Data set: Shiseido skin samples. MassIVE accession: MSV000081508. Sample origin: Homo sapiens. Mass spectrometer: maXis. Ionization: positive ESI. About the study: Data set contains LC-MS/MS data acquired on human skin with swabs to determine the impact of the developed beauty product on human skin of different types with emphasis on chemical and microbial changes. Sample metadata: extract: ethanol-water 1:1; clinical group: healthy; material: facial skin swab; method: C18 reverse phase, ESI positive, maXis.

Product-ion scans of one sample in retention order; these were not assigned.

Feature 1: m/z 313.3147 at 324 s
105.0342 243
149.0596 999
179.0819 127
209.0870 107
268.2612 671
271.0523 122
283.9017 119
300.9038 161
311.2491 141
313.3185 380

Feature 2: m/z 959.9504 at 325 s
337.1249 812
500.6700 999
518.0754 683
777.0211 700
785.3462 794
897.4808 888
935.5241 675
938.6140 658
943.9211 726
957.0159 845

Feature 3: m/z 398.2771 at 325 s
85.0978 605
137.1310 651
185.0797 628
217.9067 577
234.8851 662
283.8960 674
291.9685 622
329.0525 628
365.8699 765
382.1611 999

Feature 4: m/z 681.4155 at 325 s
89.0597 87
103.0780 134
147.1001 101
161.1142 95
514.8204 78
672.6724 80
678.9301 123
678.9629 203
679.4431 100
681.4223 999

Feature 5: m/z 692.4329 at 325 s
103.0776 877
117.0892 999
147.0966 351
160.9719 305
199.0950 320
207.1400 259
250.1710 279
502.8161 295
560.7493 281
689.9178 276

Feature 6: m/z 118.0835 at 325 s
100.0213 79
100.8937 104
118.0854 999

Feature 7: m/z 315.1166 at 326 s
149.0578 999
211.2006 119
268.2642 503
273.1821 153
291.1712 134
295.9129 155
296.2269 83
297.2426 134
313.1721 90
313.3276 300

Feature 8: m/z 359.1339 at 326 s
154.9314 230
172.9396 257
190.9450 277
208.9606 243
210.8863 127
245.0814 142
305.1134 211
340.8980 155
341.1299 999
342.1355 314

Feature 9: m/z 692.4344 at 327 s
117.1304 407
147.1032 999
161.1132 400
358.7873 392
423.1276 385
446.3001 392
670.3647 366
675.2874 396
690.3900 396
690.4418 518

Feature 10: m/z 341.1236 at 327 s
136.9226 314
154.9333 288
172.9428 609
190.9514 724
235.9125 308
261.1749 283
263.1829 324
298.9227 270
323.1202 999
331.3888 288

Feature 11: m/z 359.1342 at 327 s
136.9186 202
172.9404 330
190.9519 359
208.9677 193
221.9208 188
265.3312 190
306.1017 230
341.1299 999
341.3673 171
344.8853 157

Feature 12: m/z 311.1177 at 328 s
101.0584 754
142.9397 410
183.0285 397
221.1172 536
247.1262 430
268.2559 794
276.8889 609
289.9012 615
300.8967 761
309.2042 999

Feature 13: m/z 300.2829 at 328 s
97.0990 89
229.0387 55
252.2640 94
264.2580 133
269.9199 91
281.2456 72
282.2798 999
283.1738 127
283.2791 132
289.9132 67

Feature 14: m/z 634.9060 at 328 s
103.0759 792
117.0895 458
175.1349 467
235.1532 603
303.0496 480
342.8969 528
535.3331 480
547.5287 471
633.0175 453
634.9135 999

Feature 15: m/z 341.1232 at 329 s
136.9199 284
190.9527 213
212.0347 176
249.2308 195
264.8451 179
310.9087 211
316.1052 202
338.8980 163
339.2485 614
341.1262 999

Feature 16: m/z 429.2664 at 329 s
157.1124 700
182.0913 809
198.9118 707
233.2227 700
275.3422 773
325.0712 751
340.2971 846
361.2242 999
378.1855 948
381.2805 780

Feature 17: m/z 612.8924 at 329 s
87.0450 364
103.0768 999
117.0942 553
133.0810 470
135.0809 366
227.1215 414
246.1493 378
487.8422 364
489.3359 366
610.9721 340

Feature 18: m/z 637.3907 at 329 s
103.0712 102
239.1697 114
334.3117 107
417.2404 92
505.8085 110
611.4863 98
624.9129 101
634.3887 126
635.4087 137
637.3944 999

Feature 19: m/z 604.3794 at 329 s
89.0628 441
103.0759 999
117.0902 467
118.0947 328
177.1112 518
196.1189 195
249.1721 203
436.3226 207
462.8350 228
602.8384 212

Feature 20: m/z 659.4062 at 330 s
89.0587 257
295.8672 202
351.1782 202
512.2639 170
523.5980 187
540.8203 172
657.0745 177
657.4464 185
657.7220 202
659.4136 999

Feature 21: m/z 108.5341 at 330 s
88.0244 329
89.5064 268
90.9460 156
96.0089 372
97.5127 286
98.5123 999
99.5312 508

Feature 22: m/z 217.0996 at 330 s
171.0556 999
182.9460 417
183.9536 999
201.1472 591
205.0827 461

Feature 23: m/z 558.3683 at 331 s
103.0723 999
117.0969 803
133.1288 318
144.0720 401
163.0768 347
177.0965 370
205.1515 491
214.1463 328
221.1355 318
438.4382 360

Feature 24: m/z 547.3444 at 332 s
103.0769 575
133.0825 419
147.0986 779
161.1177 755
191.1318 493
279.1858 347
291.9112 339
411.2902 342
429.2568 339
545.3509 999

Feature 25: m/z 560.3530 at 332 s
103.0772 999
117.0892 673
121.0378 329
133.0980 355
161.1177 300
165.0966 303
272.1719 331
345.1971 407
361.8464 316
465.2704 331

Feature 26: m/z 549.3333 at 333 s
81.0349 608
89.0586 735
117.0880 729
131.1034 672
132.1118 631
171.1013 597
251.0209 603
294.8627 603
546.3780 649
547.3579 999

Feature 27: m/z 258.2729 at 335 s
81.0688 97
95.0844 112
147.0109 130
147.0684 117
155.0869 90
218.9524 65
221.0421 160
234.0166 80
235.9778 68
258.2754 999

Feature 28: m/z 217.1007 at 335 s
95.0832 804
180.9514 145
200.9960 463
205.0756 999

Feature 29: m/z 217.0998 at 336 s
165.0019 717
171.9477 804
199.0024 554
200.9211 727
210.1044 999

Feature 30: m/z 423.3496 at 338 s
217.1604 27
282.8233 34
316.8315 32
320.2933 999
321.3004 237
321.3408 37
353.8869 35
356.9634 27
405.1573 29
407.2539 29

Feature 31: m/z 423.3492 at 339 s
254.8858 33
272.9651 34
290.9246 26
320.2933 999
321.2993 334
322.3023 34
351.4035 28
392.1090 29
398.1922 27
414.9923 35

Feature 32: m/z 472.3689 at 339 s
133.0849 519
166.1047 493
196.1296 746
240.1556 999
264.1940 611
264.2378 506
351.1561 423
388.7306 432
403.2956 415
412.2001 493

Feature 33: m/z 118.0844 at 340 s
100.0228 135
100.0687 24
110.0913 27
118.0867 999

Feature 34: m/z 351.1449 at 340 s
195.1112 200
232.9310 178
258.8663 175
262.9162 159
312.3582 170
331.1667 170
333.1361 189
334.1684 227
349.1856 303
351.1491 999

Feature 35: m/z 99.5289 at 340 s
82.9951 861
88.0284 999

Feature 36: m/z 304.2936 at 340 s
91.0548 999
212.2411 999
213.1807 259
221.8672 496
238.0092 923
238.8931 420
275.0804 267

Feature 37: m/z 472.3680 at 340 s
107.0818 840
165.0888 704
196.1296 999
223.1421 946
368.6647 886
406.1876 749
414.9040 991
446.8456 696
454.3702 765
461.9595 847

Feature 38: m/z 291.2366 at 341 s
95.0856 333
98.0969 507
109.1002 381
121.0975 244
124.1170 282
149.1317 320
231.2114 999
248.9945 317
258.0935 285
271.9581 250

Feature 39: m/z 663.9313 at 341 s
103.0729 661
110.1031 585
161.1157 999
173.1141 651
408.0135 686
467.3706 636
523.4283 525
575.2231 550
600.3864 570
616.3936 555

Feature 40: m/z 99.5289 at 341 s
79.0174 313
82.0285 310
88.0234 999
91.0293 50
97.0278 456

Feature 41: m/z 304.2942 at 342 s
91.0526 539
212.2364 999
262.1508 330
281.1664 278
297.9705 275
301.7090 107

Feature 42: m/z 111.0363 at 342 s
74.9773 792
79.0154 751
88.0229 999
92.0241 933

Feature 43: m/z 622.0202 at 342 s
103.0763 876
147.0998 993
161.1151 814
184.1004 739
310.2026 863
391.2251 999
428.7920 746
472.2592 910
565.8152 794
619.8715 828

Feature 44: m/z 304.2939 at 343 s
190.0887 368
212.2363 999
227.2620 343
248.9371 267
265.1571 359
280.9128 543
281.1784 288
284.1674 518
287.0112 301
302.1984 330

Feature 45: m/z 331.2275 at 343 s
99.0699 313
209.1914 293
212.9121 275
218.8883 281
235.2133 211
271.1973 999
293.9774 199
322.9115 252
329.2663 167
329.3259 240

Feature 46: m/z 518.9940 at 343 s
184.0682 315
365.1979 323
392.0342 302
448.9713 318
460.8177 300
499.1553 329
501.2797 297
507.5020 999
507.6158 281
516.3035 360

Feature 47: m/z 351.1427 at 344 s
101.0532 828
118.0277 783
254.9245 783
266.9615 738
291.9030 753
315.1276 850
329.3835 999
333.1322 962
338.8777 791
349.1865 954

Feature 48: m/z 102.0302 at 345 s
84.9572 429
86.6990 189
88.0229 485
90.5241 141
97.0270 999
99.5304 679
100.5272 556

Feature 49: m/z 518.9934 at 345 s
89.0720 352
91.0549 285
211.0012 285
287.1305 278
444.0118 426
498.5004 415
500.0803 319
500.4820 308
507.5009 999
516.4902 296

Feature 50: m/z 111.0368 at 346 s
79.0171 338
87.0031 724
88.0227 999
90.9926 437
92.9447 495
96.0082 531
97.0286 657
99.0190 405
100.0095 657
108.9549 351

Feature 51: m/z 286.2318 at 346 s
88.0661 46
104.0703 999
110.1038 132
183.1705 134
212.9172 191
240.2418 216
268.2311 451
270.2298 96

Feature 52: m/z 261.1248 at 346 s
191.1001 999
197.0804 687
239.9440 939
241.0828 930
251.0703 748

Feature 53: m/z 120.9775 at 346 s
84.9585 999

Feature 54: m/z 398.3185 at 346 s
85.0282 317
218.0989 247
250.1523 229
253.0071 224
292.8769 213
310.9147 440
334.8454 206
383.3062 222
388.2225 224
398.3223 999

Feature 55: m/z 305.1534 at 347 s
176.0174 80
212.2361 65
294.6845 33
305.1552 999

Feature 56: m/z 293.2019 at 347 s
109.1029 999
165.9520 217
171.0631 679
172.9516 641
191.0498 575
229.9733 613
275.2068 697
291.2015 537
291.2968 500

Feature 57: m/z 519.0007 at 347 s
205.1382 439
287.1670 389
388.7943 431
408.9737 393
451.5040 416
454.8277 412
489.4763 443
507.4949 999
509.4861 563
517.3417 490

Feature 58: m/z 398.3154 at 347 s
116.0800 218
223.9256 194
296.2941 999
297.2932 196
318.2473 168
330.8893 194
340.2482 194
347.8467 168
357.2014 196
375.1507 231

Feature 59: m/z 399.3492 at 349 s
296.2935 999
297.2969 232
298.3005 24

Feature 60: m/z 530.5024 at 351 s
329.1967 844
355.7045 844
436.8450 829
445.8100 929
483.2190 883
498.4814 999
504.7789 790
511.3826 844
511.8204 937
520.0217 999

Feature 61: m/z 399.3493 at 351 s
296.2929 999
297.2962 160
298.3017 22

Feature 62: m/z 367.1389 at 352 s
241.1530 735
243.1338 735
287.1867 999
290.8781 720
306.1866 720
307.0734 727
344.1805 786
356.7087 705
364.8641 771
367.1371 933

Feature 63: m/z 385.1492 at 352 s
241.1434 332
261.1763 561
269.1774 477
275.0966 328
287.1879 600
350.9193 374
362.1924 342
367.1442 999
368.1455 512
380.0771 357

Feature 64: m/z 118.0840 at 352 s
88.4869 143
115.5074 176
118.0837 999

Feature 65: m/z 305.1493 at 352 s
165.0916 737
189.0382 980
201.1557 805
230.9021 679
265.1376 504
271.1445 728
287.1748 524
289.0238 388
290.9485 999

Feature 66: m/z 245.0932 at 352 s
163.0999 285
220.0566 259
227.1236 206
241.1150 189
245.0952 999

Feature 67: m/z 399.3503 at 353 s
225.0321 135
233.1342 122
248.0829 120
251.1295 101
275.8825 111
296.2895 999
297.2981 200
352.1617 132
370.8934 166
389.1765 131

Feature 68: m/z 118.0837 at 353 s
117.9537 111
118.0350 377
118.0858 999

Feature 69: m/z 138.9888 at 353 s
84.9615 868
102.9712 999
120.9796 831
126.0442 251

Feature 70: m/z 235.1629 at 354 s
179.0918 559
180.9211 651
185.9824 862
197.0397 642
207.0805 999
230.0102 779

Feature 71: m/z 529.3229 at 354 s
87.0799 710
177.1132 873
239.8712 718
317.1773 999
389.9546 799
453.2287 777
461.0856 732
487.6912 725
520.0005 718
527.3234 843

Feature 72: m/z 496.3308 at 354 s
81.0307 641
184.0673 972
184.1265 634
263.1135 715
343.8294 621
391.3644 972
403.9441 675
410.0251 621
431.8284 810
483.8850 999

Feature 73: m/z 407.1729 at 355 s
185.9026 999
209.0470 623
238.8683 586
298.8758 646
307.8252 548
323.8533 571
342.8069 856
383.1086 804
390.9099 631
405.1629 526

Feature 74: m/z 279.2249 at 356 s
95.0842 729
109.1001 999
137.1294 980
173.1327 406
177.1264 364
193.9446 443
195.1361 758
209.1548 796
216.9136 376
251.1379 485

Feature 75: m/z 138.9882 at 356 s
84.9596 535
88.9377 56
102.9703 143
120.9783 339
127.0064 160
138.9906 999

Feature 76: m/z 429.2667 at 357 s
131.0176 220
171.1208 222
215.8836 241
322.1713 265
360.8745 214
392.7184 220
411.2700 999
412.2649 329
415.8425 222
427.2628 361

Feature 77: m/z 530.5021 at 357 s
89.0600 999
177.1161 387
205.0856 373
241.2179 354
299.1323 328
399.0334 291
413.2635 354
431.2861 373
498.4891 462
519.0329 305

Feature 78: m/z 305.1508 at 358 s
110.9677 65
158.9770 77
197.1882 40
251.0761 46
262.0680 120
275.1189 107
285.9069 93
305.1544 999

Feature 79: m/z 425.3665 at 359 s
319.1446 20
322.3102 999
323.3094 239
324.3124 44
369.1920 22
403.9227 25
425.3714 271

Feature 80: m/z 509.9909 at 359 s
211.0493 348
231.1227 336
245.0673 324
265.2548 356
283.1724 384
446.8170 416
483.9804 360
498.5146 392
502.7860 328
507.4919 999

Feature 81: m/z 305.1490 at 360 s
105.0685 778
131.0728 999
217.9275 825
267.1598 813
270.2502 813
284.9578 999
285.2777 848
286.2751 720

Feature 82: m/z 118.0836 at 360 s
82.0115 45
100.0246 209
118.0857 999

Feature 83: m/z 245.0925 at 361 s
124.0894 852
191.8996 459
230.9227 999

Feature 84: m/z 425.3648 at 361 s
322.3089 999
323.3124 264

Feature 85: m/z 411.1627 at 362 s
157.0923 248
227.0381 230
311.1897 219
331.2108 275
349.2245 572
393.1732 999
394.1616 273
394.8509 278
395.1645 235
402.3656 332

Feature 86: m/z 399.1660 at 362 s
223.1688 184
225.1554 169
261.1770 577
265.8859 260
273.1142 175
291.2678 218
301.1986 372
363.2092 194
381.1625 999
382.1638 493

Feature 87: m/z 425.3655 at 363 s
224.1410 46
246.1019 43
257.1351 43
263.8741 36
289.2042 53
298.9503 53
322.3094 999
323.3119 157
421.1332 61
423.2753 102

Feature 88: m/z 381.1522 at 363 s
223.1304 479
261.1796 444
263.1822 371
283.1868 683
301.2057 971
311.1841 427
319.2134 746
322.3091 999
337.2332 382
340.7954 340

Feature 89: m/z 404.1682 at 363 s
99.0813 484
154.9286 479
191.0599 466
243.1630 533
258.2077 466
301.2025 999
363.0224 524
368.8646 452
394.2371 596
399.1758 569

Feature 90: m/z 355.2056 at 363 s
107.0690 999
181.0602 220
199.0151 304
230.9271 256
290.0865 217
295.0331 260
297.8484 213
307.9172 238
339.3820 260
339.8963 204

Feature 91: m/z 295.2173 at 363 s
95.0486 540
95.0902 594
151.1454 562
180.1060 599
210.1384 551
232.1333 713
252.8433 551
255.1552 491
275.8951 659
293.2017 999

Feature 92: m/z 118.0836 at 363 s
118.0865 999
118.1195 164
118.4275 41

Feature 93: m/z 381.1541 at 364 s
259.1611 181
261.1691 189
283.1940 210
301.2025 278
303.2389 265
319.2101 337
320.2176 253
322.3069 412
363.1530 227
381.1590 999

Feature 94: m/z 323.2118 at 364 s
85.1012 999
99.1385 531
201.1626 263
234.9783 447
251.1302 284
287.1938 557
299.8958 368
301.9036 473
307.2762 583
321.2368 752

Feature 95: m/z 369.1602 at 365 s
142.9364 999
218.9799 148
228.9998 155
269.2310 208
283.2602 149
293.1768 206
322.3120 268
332.1844 237
367.1806 155
367.3388 137

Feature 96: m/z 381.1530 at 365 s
155.0470 281
216.1452 263
241.1409 328
261.1737 512
291.9181 278
301.2035 999
322.2990 288
338.2248 298
344.8731 268
379.2378 390

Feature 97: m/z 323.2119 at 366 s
85.1021 999
189.0402 521
198.9604 823
215.1821 595
225.0649 521
241.0750 904
263.0712 639
291.1544 940
321.1785 609
321.2313 757

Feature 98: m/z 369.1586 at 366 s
85.0679 573
95.0873 462
142.9413 999
189.0495 468
220.9699 494
281.1299 610
322.3140 646
338.1130 515
367.2564 762
367.3652 631

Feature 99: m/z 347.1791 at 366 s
161.0022 119
189.0654 127
218.1559 89
267.2279 999
268.2358 116
268.9221 91
276.9588 95
290.8795 123
300.9815 73
340.8806 102

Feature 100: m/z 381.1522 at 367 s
115.0213 466
129.0878 476
141.0897 497
241.1469 999
261.1650 440
301.1986 828
301.2373 668
319.2175 808
368.3871 435
371.6964 606
